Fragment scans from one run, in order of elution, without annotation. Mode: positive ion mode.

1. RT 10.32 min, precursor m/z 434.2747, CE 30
274.0896/71|197.0679/88
156.1176/66|148.0027/92
128.1109/77|87.9761/86
57.0566/100

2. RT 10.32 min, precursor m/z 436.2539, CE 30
234.8111/41|216.2267/32
149.0236/100|81.0112/27

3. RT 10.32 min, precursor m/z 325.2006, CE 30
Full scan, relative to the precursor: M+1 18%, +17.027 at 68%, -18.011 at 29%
307.9973/85|289.2981/85
209.0073/100|94.0478/86

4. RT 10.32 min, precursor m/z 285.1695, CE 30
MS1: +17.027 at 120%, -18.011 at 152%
102.4656/100

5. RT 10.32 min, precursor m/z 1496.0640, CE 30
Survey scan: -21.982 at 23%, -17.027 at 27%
794.5675/9|371.0296/4
253.7182/5|184.0931/8
184.0731/100

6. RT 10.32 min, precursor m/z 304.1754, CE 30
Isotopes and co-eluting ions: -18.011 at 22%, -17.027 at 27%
92.8287/100|83.1389/71
52.7250/79

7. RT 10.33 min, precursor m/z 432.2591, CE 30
349.1161/41|124.5151/42
123.0277/38|88.1118/100
80.8480/45|70.8459/39
64.5100/36

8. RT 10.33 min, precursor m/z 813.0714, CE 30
686.4044/4|648.5040/4
187.0824/5|186.0776/32
185.0764/30|184.0729/100
159.0872/4|86.0962/4

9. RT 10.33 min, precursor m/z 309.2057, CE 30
153.0569/100|127.9541/80
127.5026/80|116.5171/92
82.6569/74|81.1894/78
62.3090/78

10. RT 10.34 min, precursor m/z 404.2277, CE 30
315.8203/73|121.1019/100
93.0937/87|85.8982/81

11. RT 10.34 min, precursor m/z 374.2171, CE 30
298.4017/69|141.2084/62
130.0452/61|88.1124/100
79.2608/71|79.0503/68

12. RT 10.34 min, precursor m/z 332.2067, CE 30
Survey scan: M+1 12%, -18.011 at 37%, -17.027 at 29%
190.7410/98|155.0693/100
52.8746/98

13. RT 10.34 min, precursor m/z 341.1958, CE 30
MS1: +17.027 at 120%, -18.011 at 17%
241.5549/93|219.7231/85
159.3345/90|127.2657/87
58.2929/96|53.0099/100

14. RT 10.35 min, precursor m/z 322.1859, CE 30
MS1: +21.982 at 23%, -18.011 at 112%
173.8139/72|135.0772/84
72.3704/83|58.7437/100

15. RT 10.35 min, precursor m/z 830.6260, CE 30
772.4932/6|771.4922/36
648.5046/16|647.5006/100
626.5237/4|625.5185/24
489.2377/4|184.0735/9
146.9816/96|109.1012/2
95.0853/3

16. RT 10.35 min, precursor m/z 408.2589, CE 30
386.2094/80|376.2940/76
361.6116/69|82.0993/77
75.1284/65|67.3847/100

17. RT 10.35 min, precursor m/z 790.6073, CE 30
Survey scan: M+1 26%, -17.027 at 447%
757.3292/15|693.7830/14
388.9008/14|366.9702/14
184.1996/14|184.0729/100

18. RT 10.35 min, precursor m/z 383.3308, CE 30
383.3315/100|228.5008/25
85.3960/26|72.2996/22
69.6195/24|52.0037/27

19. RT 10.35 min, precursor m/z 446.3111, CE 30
305.8678/51|295.2192/58
222.2574/56|134.8299/60
88.1120/100|51.9959/53

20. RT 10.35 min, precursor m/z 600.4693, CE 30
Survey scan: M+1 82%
470.0033/51|378.8661/47
223.0843/44|185.1807/39
133.0858/88|98.9044/42
89.0593/100

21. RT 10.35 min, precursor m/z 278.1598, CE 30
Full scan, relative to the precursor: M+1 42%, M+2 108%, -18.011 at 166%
166.2768/38|149.0234/100
115.0755/37|97.0643/38
87.3392/28|55.8261/29

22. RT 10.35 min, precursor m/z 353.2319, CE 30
265.5093/86|253.5990/88
204.1554/94|102.4692/71
85.1029/100|62.5376/91

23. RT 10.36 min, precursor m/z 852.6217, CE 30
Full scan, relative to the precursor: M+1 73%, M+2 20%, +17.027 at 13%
566.5421/5|369.3551/5
368.3510/7|184.0932/7
184.0731/100

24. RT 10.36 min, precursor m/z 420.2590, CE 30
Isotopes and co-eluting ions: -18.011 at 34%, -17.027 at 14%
271.5753/66|230.6422/79
223.3835/72|126.4815/68
126.1268/68|99.0436/100
78.0663/65|56.1622/66
53.5269/72

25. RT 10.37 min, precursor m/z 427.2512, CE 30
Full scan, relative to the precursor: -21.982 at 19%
427.2509/100|166.1876/32
135.1990/30|103.4739/30
86.0898/30|59.7283/31
53.2436/34

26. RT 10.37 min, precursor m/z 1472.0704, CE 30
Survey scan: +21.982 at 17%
1193.0444/4|969.7567/5
492.1434/6|217.1999/5
185.0751/5|184.0730/100

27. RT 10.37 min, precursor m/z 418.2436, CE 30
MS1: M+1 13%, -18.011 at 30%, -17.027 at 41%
192.3521/100|167.6584/70
136.0107/76|65.1941/71

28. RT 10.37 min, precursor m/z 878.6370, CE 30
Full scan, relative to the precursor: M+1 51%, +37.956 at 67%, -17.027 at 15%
330.4068/8|184.0730/100
161.6511/10|110.7239/8
104.4664/8|93.7346/8

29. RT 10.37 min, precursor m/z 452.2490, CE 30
398.2683/91|335.9237/91
99.2785/84|90.8018/83
51.6112/100

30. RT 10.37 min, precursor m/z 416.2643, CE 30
385.1111/78|216.4952/74
101.4576/100|92.2276/71
88.1121/94|86.5821/75
55.7135/72

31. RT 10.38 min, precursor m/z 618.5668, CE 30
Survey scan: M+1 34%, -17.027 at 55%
601.5668/100|575.2516/79
133.7079/67

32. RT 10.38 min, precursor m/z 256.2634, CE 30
256.2636/100|114.8391/23
111.0451/23|69.0478/22
55.9620/24

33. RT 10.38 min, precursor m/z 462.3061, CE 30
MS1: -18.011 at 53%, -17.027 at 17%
398.3495/70|225.9485/70
183.8329/67|99.0442/100

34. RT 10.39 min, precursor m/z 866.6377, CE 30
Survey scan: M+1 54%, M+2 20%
808.5824/7|184.0731/100

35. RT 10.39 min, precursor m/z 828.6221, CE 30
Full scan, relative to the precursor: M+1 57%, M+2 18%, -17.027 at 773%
653.4077/4|526.3227/6
184.0732/100|146.9818/8
119.8965/4|112.9236/5
98.0353/5

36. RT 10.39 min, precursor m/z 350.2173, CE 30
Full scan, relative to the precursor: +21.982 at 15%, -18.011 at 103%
336.6519/86|231.2829/92
210.4889/92|70.8869/79
55.1394/96|53.3680/100

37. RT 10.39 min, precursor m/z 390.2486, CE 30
325.2635/10|262.8240/10
167.0346/10|149.0231/100
99.0440/10

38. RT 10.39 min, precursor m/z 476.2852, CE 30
306.9234/80|284.0535/100
88.7835/94

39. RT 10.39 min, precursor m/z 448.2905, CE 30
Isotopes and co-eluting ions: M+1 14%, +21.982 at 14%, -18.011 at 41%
104.6947/60|88.1120/100
82.7884/58|72.2293/61

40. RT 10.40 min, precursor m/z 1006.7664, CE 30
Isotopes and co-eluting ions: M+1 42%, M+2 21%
1006.7655/100|705.5848/8
647.5049/10|623.4991/25
474.2387/11|385.2705/20
340.3207/56|177.9197/8
166.1594/8|123.1166/8

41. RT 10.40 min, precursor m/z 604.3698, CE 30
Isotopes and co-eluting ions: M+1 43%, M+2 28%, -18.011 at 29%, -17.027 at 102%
358.3951/99|155.2620/90
137.0471/87|124.5880/100
119.6948/80|86.5084/89

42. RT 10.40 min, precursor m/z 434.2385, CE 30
195.2642/87|110.4911/100
60.4415/87

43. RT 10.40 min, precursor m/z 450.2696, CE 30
303.2646/100|112.0120/92
70.9456/84|57.0542/90

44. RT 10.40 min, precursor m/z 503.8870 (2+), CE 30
823.6129/44|623.1627/28
585.3823/59|503.8837/54
340.3205/100|202.1078/29
123.1164/30

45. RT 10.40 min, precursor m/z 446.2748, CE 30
227.3940/87|208.5455/99
100.9690/95|99.3056/90
96.1325/89|88.1122/100
71.5797/80|55.6328/84

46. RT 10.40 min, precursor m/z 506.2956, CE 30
156.7464/100|148.5835/84
135.4812/83|129.9923/88
108.4625/83|99.0446/86
88.4932/83|65.2714/90
63.2408/90|55.6857/89

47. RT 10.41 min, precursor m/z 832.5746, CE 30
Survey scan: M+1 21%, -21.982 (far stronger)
832.5762/17|773.4999/29
772.4971/15|649.5070/72
648.5023/41|647.4996/10
627.5254/15|626.5242/7
625.5189/3|184.0732/100
184.0524/6|148.9862/4
148.1043/3|147.9855/7
146.9816/97|121.1012/3
95.0856/4|87.0997/4

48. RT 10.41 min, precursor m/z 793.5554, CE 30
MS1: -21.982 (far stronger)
610.4859/3|184.0730/100
146.9814/4|86.0960/3

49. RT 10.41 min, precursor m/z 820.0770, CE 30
184.0732/100|86.0963/4

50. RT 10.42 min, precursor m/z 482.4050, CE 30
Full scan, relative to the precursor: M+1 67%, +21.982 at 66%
283.1737/59|177.1129/46
133.0863/100|89.8701/37
89.0594/95

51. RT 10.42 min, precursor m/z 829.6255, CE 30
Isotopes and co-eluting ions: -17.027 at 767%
771.4915/32|647.5003/100
625.5186/22|489.2408/4
184.0727/8|146.9816/79
109.1008/2

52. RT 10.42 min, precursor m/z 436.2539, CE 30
283.7472/50|149.0239/100
146.9005/44|135.0428/49
68.9145/43|55.9982/48

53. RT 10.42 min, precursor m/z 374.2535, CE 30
288.9154/86|88.1122/100

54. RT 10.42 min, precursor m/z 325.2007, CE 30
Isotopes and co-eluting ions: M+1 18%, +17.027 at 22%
205.3526/94|178.2104/96
83.7128/91|80.4211/75
72.8498/81|64.4579/100
57.7421/95

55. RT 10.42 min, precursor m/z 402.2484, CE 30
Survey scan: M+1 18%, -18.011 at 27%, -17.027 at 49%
251.4334/100|201.6635/88
156.3950/84|61.2919/94
58.0479/84

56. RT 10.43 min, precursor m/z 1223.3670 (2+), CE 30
1148.7909/8|831.5708/15
830.5638/24|809.5858/7
808.5931/8|772.4960/13
771.4951/10|648.5121/14
647.5035/33|526.3262/18
504.3466/8|216.2393/6
185.0794/8|184.0730/100

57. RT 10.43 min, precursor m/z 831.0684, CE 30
772.4961/17|771.4927/30
648.5044/44|647.5007/87
626.5218/9|625.5178/20
489.2367/5|184.0734/3
146.9816/100|95.0850/2

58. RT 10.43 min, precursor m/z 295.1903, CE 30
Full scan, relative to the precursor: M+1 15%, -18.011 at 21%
280.0298/85|215.4970/100
214.4599/93|102.8212/87
94.9891/95|60.3762/90
51.7869/84

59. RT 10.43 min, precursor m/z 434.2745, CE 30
401.7895/94|120.3087/99
84.2712/100|50.2426/97

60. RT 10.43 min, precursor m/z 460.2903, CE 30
383.3187/100|355.9919/93
159.0654/100|75.9375/81

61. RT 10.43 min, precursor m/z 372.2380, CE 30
227.0078/66|88.1118/100
76.0862/73|64.9256/71

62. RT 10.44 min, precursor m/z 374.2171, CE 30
197.9376/83|119.7242/84
88.1119/100|56.7549/86

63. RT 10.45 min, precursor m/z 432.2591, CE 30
351.7158/40|326.8042/39
287.1790/48|88.1120/100

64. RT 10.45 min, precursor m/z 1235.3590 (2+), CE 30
1612.8750/14|1451.9030/13
831.5694/80|830.5624/100
772.4969/36|771.4910/66
741.8261/17|649.5142/13
648.4988/71|647.4969/95
626.5245/22|625.5152/17
278.2327/13|179.4518/13

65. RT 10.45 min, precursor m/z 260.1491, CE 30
221.2323/89|137.2079/100
128.0580/90|94.4464/74
73.0762/81|56.3237/85

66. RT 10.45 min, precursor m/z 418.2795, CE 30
374.3035/64|171.7647/69
150.8203/62|97.0642/100
79.1224/72|75.3720/55

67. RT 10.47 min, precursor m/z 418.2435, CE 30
344.6020/75|189.0016/76
160.6012/76|88.1121/100

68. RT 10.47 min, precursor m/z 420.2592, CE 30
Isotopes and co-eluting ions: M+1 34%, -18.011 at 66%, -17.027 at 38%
91.2972/93|88.1544/93
67.3092/82|52.5748/100

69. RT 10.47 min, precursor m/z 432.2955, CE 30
157.7297/49|128.9257/42
88.1119/100|82.4649/41
75.3437/37

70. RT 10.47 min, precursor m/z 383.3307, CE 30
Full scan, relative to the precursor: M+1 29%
383.3300/100|173.8556/21
128.0270/22|65.4801/19

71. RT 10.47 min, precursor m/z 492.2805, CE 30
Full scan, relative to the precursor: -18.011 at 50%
129.7789/52|102.1278/100
80.6310/46|58.7897/45

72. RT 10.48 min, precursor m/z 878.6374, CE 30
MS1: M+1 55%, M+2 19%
414.3970/8|356.3649/6
184.0732/100|154.3763/6

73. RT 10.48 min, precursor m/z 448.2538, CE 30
423.5100/53|386.7857/42
377.8644/41|295.6805/42
99.0436/42|88.1118/100

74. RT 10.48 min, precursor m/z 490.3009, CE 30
273.8265/59|235.8729/58
95.9197/60|88.1118/100
64.9012/57

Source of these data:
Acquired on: Thermo Orbitrap ID-X Tribrid
Sample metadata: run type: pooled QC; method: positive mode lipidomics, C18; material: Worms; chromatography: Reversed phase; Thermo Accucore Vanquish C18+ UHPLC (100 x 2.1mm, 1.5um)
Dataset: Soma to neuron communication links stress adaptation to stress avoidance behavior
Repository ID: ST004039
